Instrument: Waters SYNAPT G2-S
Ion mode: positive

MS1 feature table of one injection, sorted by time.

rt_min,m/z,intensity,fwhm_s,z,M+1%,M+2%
14.15,491.277,7.8e2,8,-,-,-
14.16,205.162,7.1e2,1,2,41,-
14.17,331.212,5.2e2,1,-,-,-
14.18,345.282,5.0e2,2,-,-,-
14.18,147.011,4.5e2,3,-,-,-
14.26,446.266,5.6e2,3,-,-,-
14.32,229.050,6.6e2,3,-,-,-
14.36,205.161,4.6e2,4,-,-,-
14.39,147.011,6.0e2,1,-,-,-
14.39,229.051,5.3e2,4,-,-,-
14.42,331.214,4.5e2,2,-,-,-
14.47,98.976,1.6e3,61,-,-,-
14.47,446.270,6.2e2,1,1,30,-
14.48,175.626,4.7e2,1,-,-,-
14.50,205.162,4.9e2,2,-,-,-
14.51,447.253,5.5e2,2,-,-,-
14.54,491.277,8.5e2,2,-,-,-
14.56,291.134,6.7e2,1,-,-,-
14.59,158.996,5.0e2,3,-,-,-
14.62,147.011,5.4e2,2,-,-,-
14.62,491.283,4.5e2,1,-,-,-
14.62,447.250,1.2e3,8,-,-,-
14.63,689.154,4.7e2,3,-,-,-
14.71,689.156,7.0e2,3,-,-,-
14.74,491.274,7.1e2,4,-,-,-
14.74,291.136,5.8e2,2,-,-,-
14.74,171.149,4.5e2,1,-,-,-
14.78,175.625,6.0e2,2,-,-,-
14.78,447.252,1.1e3,4,-,-,-
14.80,147.010,5.2e2,1,-,-,-
14.80,205.162,6.4e2,2,-,-,-
14.82,345.281,4.8e2,3,-,-,-
14.84,205.162,5.9e2,1,-,-,-
14.84,344.279,1.7e3,30,-,-,-
14.85,710.139,5.1e2,4,-,-,-
14.93,710.137,7.6e2,2,-,-,-
14.93,158.997,6.3e2,2,-,-,-
14.93,345.282,5.1e2,2,-,-,-
14.95,689.157,1.0e3,11,-,-,-
14.98,446.267,7.2e2,2,-,-,-
